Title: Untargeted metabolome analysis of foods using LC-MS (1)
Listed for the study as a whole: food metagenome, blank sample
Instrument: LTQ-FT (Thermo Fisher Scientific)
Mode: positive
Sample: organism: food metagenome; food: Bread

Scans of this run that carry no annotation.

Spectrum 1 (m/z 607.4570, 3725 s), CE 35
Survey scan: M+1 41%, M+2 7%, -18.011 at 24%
SHORT (0-10%):
277.3470 / 295.1168 / 417.3298 / 445.5140 / 459.4664 / 473.5260 / 475.3680 / 477.3340 / 507.3614
MEDIUM (10-30%):
463.3154 / 489.3864 / 553.4872
TALL (30-100%):
571.5233 / 589.3798

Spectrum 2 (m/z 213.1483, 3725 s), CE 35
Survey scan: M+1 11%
TALL (30-100%):
194.9896

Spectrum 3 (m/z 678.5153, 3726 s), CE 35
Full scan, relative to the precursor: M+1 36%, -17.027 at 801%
SHORT (0-10%):
512.1572 / 635.3810
MEDIUM (10-30%):
421.3472 / 546.9229 / 561.1639
TALL (30-100%):
469.8575 / 602.8084 / 660.7534 / 671.0539

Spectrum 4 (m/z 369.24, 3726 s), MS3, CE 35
SHORT (0-10%):
220.9874 / 237.2080 / 239.0375 / 240.8688 / 291.4705 / 321.2726 / 333.8739 / 367.5117
MEDIUM (10-30%):
211.0121 / 223.1835 / 268.7857
TALL (30-100%):
251.1916 / 333.2615 / 351.2170

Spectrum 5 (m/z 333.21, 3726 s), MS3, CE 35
MEDIUM (10-30%):
165.8000 / 181.1497 / 193.0570 / 194.9426 / 219.1209 / 258.1757 / 259.2392 / 289.1955 / 291.1332
TALL (30-100%):
187.1348 / 190.9873 / 206.9967 / 263.2146 / 315.2679

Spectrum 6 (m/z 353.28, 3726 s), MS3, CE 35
SHORT (0-10%):
252.9135 / 299.3241
TALL (30-100%):
235.2001 / 317.3663 / 335.2660

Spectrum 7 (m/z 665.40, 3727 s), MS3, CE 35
SHORT (0-10%):
179.8938 / 252.5708 / 313.4724 / 370.9357 / 529.2791 / 543.3726 / 565.3918 / 595.3105
MEDIUM (10-30%):
629.4472
TALL (30-100%):
317.2905 / 335.2409 / 353.3226 / 547.3322 / 647.3265

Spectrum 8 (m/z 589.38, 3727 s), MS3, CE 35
SHORT (0-10%):
329.8530 / 361.6304 / 401.7542 / 403.1779 / 423.4296 / 455.5099 / 461.5449 / 489.6276
MEDIUM (10-30%):
243.2887 / 417.4835 / 473.6239 / 475.3516 / 553.2666
TALL (30-100%):
571.5988

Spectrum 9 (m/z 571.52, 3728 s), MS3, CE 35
SHORT (0-10%):
401.8621 / 419.3948 / 507.6271
MEDIUM (10-30%):
343.2045 / 397.4654 / 423.7631 / 427.4349 / 443.3130 / 459.6270 / 471.6115 / 499.5129
TALL (30-100%):
385.2689 / 535.6752 / 553.5907

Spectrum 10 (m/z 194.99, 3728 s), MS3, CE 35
SHORT (0-10%):
80.9573 / 92.8620 / 106.9793 / 110.9140 / 119.0074 / 129.0241 / 131.0739 / 147.0967 / 151.1149
MEDIUM (10-30%):
133.0257 / 135.0383
TALL (30-100%):
149.0279 / 159.0954 / 177.1202

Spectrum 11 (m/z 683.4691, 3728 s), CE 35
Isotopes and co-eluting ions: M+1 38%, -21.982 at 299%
SHORT (0-10%):
235.1673 / 369.9953 / 370.6694 / 447.2781 / 524.9090 / 547.3367 / 629.3867 / 673.9515
MEDIUM (10-30%):
317.2344 / 565.2723 / 647.5010
TALL (30-100%):
335.2493 / 353.3159 / 665.3110

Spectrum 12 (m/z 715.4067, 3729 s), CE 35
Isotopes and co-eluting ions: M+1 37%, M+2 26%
SHORT (0-10%):
268.1086 / 350.3196 / 368.1998 / 579.0685 / 596.4827 / 597.1535 / 679.2186 / 698.3429
MEDIUM (10-30%):
349.2037 / 367.1555 / 386.1367 / 697.2200
TALL (30-100%):
267.0897 / 385.0796

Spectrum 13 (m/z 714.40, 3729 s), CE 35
SHORT (0-10%):
365.1182
MEDIUM (10-30%):
265.0877 / 366.2211 / 556.1876 / 557.1327 / 560.1655 / 660.0343 / 678.1821
TALL (30-100%):
383.0866 / 384.1906 / 478.1981 / 578.1658 / 596.0388 / 696.2843

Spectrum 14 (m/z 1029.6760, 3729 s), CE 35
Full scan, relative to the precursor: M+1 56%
TALL (30-100%):
853.8202 / 881.3087 / 917.4015 / 984.7997

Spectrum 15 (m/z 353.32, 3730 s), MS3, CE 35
SHORT (0-10%):
253.1974 / 299.1097
MEDIUM (10-30%):
235.2777
TALL (30-100%):
317.3690 / 335.1803

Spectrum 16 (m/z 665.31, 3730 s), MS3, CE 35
SHORT (0-10%):
275.3643 / 352.1730 / 370.9307 / 477.2359 / 565.4573 / 611.5415 / 629.2844
MEDIUM (10-30%):
547.5025
TALL (30-100%):
335.4231 / 353.3340 / 647.4336

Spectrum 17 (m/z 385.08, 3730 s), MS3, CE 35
SHORT (0-10%):
284.6660 / 307.9112 / 331.2156
MEDIUM (10-30%):
349.3063
TALL (30-100%):
267.0880 / 367.2726

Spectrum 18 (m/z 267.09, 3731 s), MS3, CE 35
SHORT (0-10%):
164.8740 / 190.9507 / 199.0103 / 254.8928
MEDIUM (10-30%):
193.0522 / 219.0312 / 220.9755 / 237.0251 / 247.1185
TALL (30-100%):
201.0531 / 211.0313 / 223.0814 / 228.8846 / 249.1111

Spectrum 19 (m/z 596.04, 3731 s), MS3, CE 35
SHORT (0-10%):
383.2476 / 400.2827
MEDIUM (10-30%):
228.8890 / 364.9745 / 384.1255 / 432.2059
TALL (30-100%):
464.2816 / 478.1131 / 560.2372 / 578.4463

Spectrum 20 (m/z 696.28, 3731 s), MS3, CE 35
SHORT (0-10%):
383.1864 / 384.6544 / 438.1087 / 557.0577 / 656.4499
MEDIUM (10-30%):
348.3442 / 364.2938 / 367.2368 / 450.2387 / 582.0222 / 596.3554
TALL (30-100%):
578.2399 / 660.2317 / 678.2610

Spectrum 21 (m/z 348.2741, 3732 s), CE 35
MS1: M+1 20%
SHORT (0-10%):
190.0901 / 195.0477 / 277.2289 / 312.1219 / 330.1435
MEDIUM (10-30%):
154.9814
TALL (30-100%):
172.9509 / 212.8848 / 295.1068 / 312.9799

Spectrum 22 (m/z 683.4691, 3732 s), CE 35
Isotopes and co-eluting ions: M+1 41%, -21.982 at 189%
SHORT (0-10%):
235.0427 / 253.1968 / 447.1373 / 525.2110 / 547.3040 / 622.5602 / 629.4792 / 664.2632
MEDIUM (10-30%):
317.2613 / 565.3790 / 647.4201
TALL (30-100%):
335.2874 / 353.2099 / 665.3981

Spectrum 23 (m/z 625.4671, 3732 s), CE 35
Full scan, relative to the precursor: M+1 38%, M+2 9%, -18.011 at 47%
SHORT (0-10%):
295.2825 / 435.3828 / 475.2836 / 477.1730 / 489.4088 / 493.3491 / 507.2526 / 585.3408 / 588.1782 / 607.9676
MEDIUM (10-30%):
571.4879 / 606.7082
TALL (30-100%):
589.4775 / 607.3650

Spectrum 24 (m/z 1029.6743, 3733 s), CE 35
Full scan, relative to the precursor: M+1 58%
MEDIUM (10-30%):
872.5698 / 893.6641 / 901.4944 / 934.0538 / 973.6014
TALL (30-100%):
339.1954 / 383.4579 / 537.5227 / 567.0698 / 670.7802 / 688.7326 / 864.7000 / 945.4420 / 993.3394

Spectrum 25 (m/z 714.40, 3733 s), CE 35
MEDIUM (10-30%):
265.1597 / 385.2256 / 438.1786 / 560.1650 / 660.1897
TALL (30-100%):
383.1368 / 384.1274 / 478.2723 / 556.3974 / 557.2261 / 578.1354 / 596.1187 / 678.1565 / 696.1514

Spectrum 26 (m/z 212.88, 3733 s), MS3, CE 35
TALL (30-100%):
195.1502

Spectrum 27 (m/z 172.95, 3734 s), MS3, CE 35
TALL (30-100%):
155.0440

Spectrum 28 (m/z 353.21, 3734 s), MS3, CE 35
SHORT (0-10%):
252.6748
MEDIUM (10-30%):
235.1483
TALL (30-100%):
317.2531 / 335.3396

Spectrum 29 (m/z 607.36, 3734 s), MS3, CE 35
SHORT (0-10%):
295.3206 / 444.6847 / 455.7835 / 457.3882 / 459.1341 / 475.3442 / 489.3839 / 535.2719 / 552.9478
MEDIUM (10-30%):
445.5641 / 477.3115 / 529.5745 / 571.5289
TALL (30-100%):
589.3987

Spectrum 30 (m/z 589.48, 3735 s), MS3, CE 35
MEDIUM (10-30%):
303.2747 / 329.4864 / 333.2239 / 342.1254 / 389.4965 / 391.3998 / 403.5342 / 421.2604 / 441.4186 / 473.6528 / 475.2325 / 489.5204 / 553.7068
TALL (30-100%):
571.4912

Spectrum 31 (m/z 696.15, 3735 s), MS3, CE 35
MEDIUM (10-30%):
332.1187 / 365.0481 / 367.3082 / 383.1679 / 384.2251 / 577.6168
TALL (30-100%):
366.1932 / 385.1555 / 557.1791 / 578.3362 / 596.1221 / 660.3691 / 677.4721 / 678.3262

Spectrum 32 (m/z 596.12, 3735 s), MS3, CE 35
SHORT (0-10%):
237.9634 / 265.2224 / 265.9593 / 365.9923 / 385.3765 / 452.2375 / 466.8886 / 469.3549
MEDIUM (10-30%):
439.4660 / 464.2554 / 560.2780
TALL (30-100%):
383.2197 / 478.2538 / 578.2280

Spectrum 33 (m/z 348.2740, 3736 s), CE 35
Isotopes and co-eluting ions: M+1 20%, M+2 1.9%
SHORT (0-10%):
189.9684 / 195.1095 / 277.2274 / 330.2003
MEDIUM (10-30%):
155.0207 / 313.1792
TALL (30-100%):
172.8504 / 212.9284 / 295.1064

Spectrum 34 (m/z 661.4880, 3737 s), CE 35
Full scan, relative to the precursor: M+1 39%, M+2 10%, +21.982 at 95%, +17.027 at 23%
MEDIUM (10-30%):
363.2979 / 404.7075
TALL (30-100%):
349.3412 / 367.3705 / 389.3271 / 435.5067 / 463.5396 / 504.0751 / 573.3896 / 611.0419 / 625.1010 / 626.1400 / 639.3893 / 643.2271

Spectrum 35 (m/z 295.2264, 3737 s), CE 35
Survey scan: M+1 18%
SHORT (0-10%):
165.1613 / 171.0753 / 179.1069 / 211.0500 / 225.0987 / 241.2867 / 259.2104
TALL (30-100%):
277.2796

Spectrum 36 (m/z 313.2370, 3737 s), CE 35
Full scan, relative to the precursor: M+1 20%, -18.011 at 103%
SHORT (0-10%):
277.2922
TALL (30-100%):
295.2070

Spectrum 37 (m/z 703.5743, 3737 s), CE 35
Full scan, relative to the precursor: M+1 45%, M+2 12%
SHORT (0-10%):
287.2549 / 355.1944 / 467.4855 / 520.5735
TALL (30-100%):
373.2872 / 685.6201

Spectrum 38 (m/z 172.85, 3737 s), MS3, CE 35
TALL (30-100%):
154.9861

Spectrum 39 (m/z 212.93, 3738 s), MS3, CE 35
TALL (30-100%):
195.2103

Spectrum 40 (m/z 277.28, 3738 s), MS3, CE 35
MEDIUM (10-30%):
121.0480 / 135.0280 / 147.0649 / 149.0953 / 161.0351 / 163.1560 / 165.0890 / 167.0562 / 207.1548 / 221.1585 / 231.3023 / 235.2664
TALL (30-100%):
241.2361 / 259.1907

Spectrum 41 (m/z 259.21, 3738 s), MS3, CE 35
SHORT (0-10%):
107.7504 / 120.9647 / 135.1047 / 146.7422 / 151.1693 / 163.2482 / 173.0885 / 176.9394 / 193.3849 / 216.9761
MEDIUM (10-30%):
156.7410 / 175.1217
TALL (30-100%):
189.1231 / 241.2438

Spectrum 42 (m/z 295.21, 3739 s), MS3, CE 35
SHORT (0-10%):
138.9604 / 156.9969 / 165.0716 / 167.0203 / 181.0512 / 192.7823 / 217.4112 / 231.0145 / 249.3427 / 259.3572 / 267.1915
TALL (30-100%):
277.1784

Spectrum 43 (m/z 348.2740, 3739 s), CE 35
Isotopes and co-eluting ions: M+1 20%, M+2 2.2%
SHORT (0-10%):
190.0683 / 195.0767 / 277.2772 / 312.2808 / 330.1648
MEDIUM (10-30%):
155.0038
TALL (30-100%):
172.8548 / 212.8855 / 295.1864 / 312.9905

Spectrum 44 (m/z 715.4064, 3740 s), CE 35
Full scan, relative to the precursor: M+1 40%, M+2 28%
SHORT (0-10%):
556.3514 / 558.1743 / 578.1768 / 596.1918 / 597.1057 / 678.2617 / 679.4216
MEDIUM (10-30%):
267.1505 / 367.2192 / 557.0457 / 696.1547 / 697.2305
TALL (30-100%):
349.1744 / 385.0891

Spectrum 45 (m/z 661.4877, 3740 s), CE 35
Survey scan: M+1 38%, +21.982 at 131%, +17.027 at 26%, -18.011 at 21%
SHORT (0-10%):
530.9448 / 603.3894 / 614.7931
MEDIUM (10-30%):
539.5324 / 576.2112 / 625.5811 / 629.1666
TALL (30-100%):
271.7695 / 569.3378 / 639.0162 / 643.5615

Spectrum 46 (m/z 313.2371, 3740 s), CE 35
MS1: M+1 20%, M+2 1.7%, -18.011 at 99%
SHORT (0-10%):
253.2625 / 267.1656 / 277.2014 / 281.3174
TALL (30-100%):
295.2239

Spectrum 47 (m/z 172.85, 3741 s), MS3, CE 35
TALL (30-100%):
67.1517 / 154.9943

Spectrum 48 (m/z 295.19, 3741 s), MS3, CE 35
SHORT (0-10%):
76.8816 / 138.9272 / 161.0665 / 166.9262 / 211.2280 / 237.0570 / 241.4349 / 259.3470
TALL (30-100%):
277.3053

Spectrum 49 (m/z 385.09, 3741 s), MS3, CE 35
SHORT (0-10%):
227.0713 / 244.4893 / 284.5099 / 323.1819 / 331.3184 / 348.2374
MEDIUM (10-30%):
366.4503
TALL (30-100%):
267.0850 / 349.2843 / 367.2212

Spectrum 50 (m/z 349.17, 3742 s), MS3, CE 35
MEDIUM (10-30%):
241.2230 / 263.1855 / 264.8922 / 267.2493 / 275.1360 / 279.1714 / 299.3351 / 302.9778 / 307.3560 / 327.0486
TALL (30-100%):
252.9956 / 283.3282 / 329.2333 / 331.2963

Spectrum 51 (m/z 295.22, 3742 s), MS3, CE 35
SHORT (0-10%):
138.6220 / 149.1873 / 165.0282 / 171.1380 / 174.9915 / 179.2071 / 230.8482 / 249.6491 / 259.3263
TALL (30-100%):
277.2738

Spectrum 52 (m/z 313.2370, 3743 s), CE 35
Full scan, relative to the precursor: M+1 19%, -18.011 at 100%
SHORT (0-10%):
295.7783 / 304.2773
MEDIUM (10-30%):
277.2191
TALL (30-100%):
295.1386

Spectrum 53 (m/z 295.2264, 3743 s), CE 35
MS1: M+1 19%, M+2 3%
SHORT (0-10%):
170.9941 / 179.0314 / 211.0374 / 241.1870 / 259.2906
TALL (30-100%):
277.2041

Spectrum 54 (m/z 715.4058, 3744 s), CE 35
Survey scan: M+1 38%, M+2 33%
SHORT (0-10%):
538.4272 / 553.4412 / 558.1403 / 596.2668 / 597.1351 / 661.6221 / 679.3379 / 696.4796
MEDIUM (10-30%):
267.1089 / 349.2817 / 556.9667 / 697.2544
TALL (30-100%):
367.1695 / 385.1984

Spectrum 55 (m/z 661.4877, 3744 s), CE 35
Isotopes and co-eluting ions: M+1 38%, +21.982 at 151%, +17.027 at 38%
SHORT (0-10%):
353.3749
MEDIUM (10-30%):
225.9560 / 248.9365 / 406.6528 / 447.2465 / 489.4469 / 492.4445 / 507.1736 / 515.5637 / 541.1741 / 543.2850 / 585.8976
TALL (30-100%):
330.7444 / 643.5107

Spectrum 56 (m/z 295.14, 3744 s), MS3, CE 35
SHORT (0-10%):
94.9676 / 139.0673 / 157.1615 / 167.1958 / 179.1115 / 180.9116 / 189.1337 / 195.0566 / 207.1538 / 220.8991 / 235.1165 / 249.2950 / 259.0886
TALL (30-100%):
277.3194

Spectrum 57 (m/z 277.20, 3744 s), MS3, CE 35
MEDIUM (10-30%):
121.0404 / 149.0783 / 161.0697 / 164.9863 / 175.2111 / 177.1250 / 179.2934 / 195.1435 / 206.9938 / 221.2074 / 235.2045
TALL (30-100%):
135.0959 / 241.2727 / 259.2057

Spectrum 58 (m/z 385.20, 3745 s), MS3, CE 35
SHORT (0-10%):
227.0238 / 244.7841 / 331.1424 / 383.5901
TALL (30-100%):
267.1156 / 349.1457 / 367.2279

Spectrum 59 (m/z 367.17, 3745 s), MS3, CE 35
SHORT (0-10%):
255.0305 / 267.1246 / 337.3498
MEDIUM (10-30%):
239.0383 / 245.0558 / 249.0400
TALL (30-100%):
227.1399 / 257.0662 / 323.3443 / 349.2171

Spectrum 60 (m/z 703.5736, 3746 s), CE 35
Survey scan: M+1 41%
SHORT (0-10%):
373.0077 / 563.5306 / 586.2917 / 626.3693 / 695.3867
MEDIUM (10-30%):
263.2863 / 542.0313
TALL (30-100%):
365.3573 / 685.2973 / 686.3879
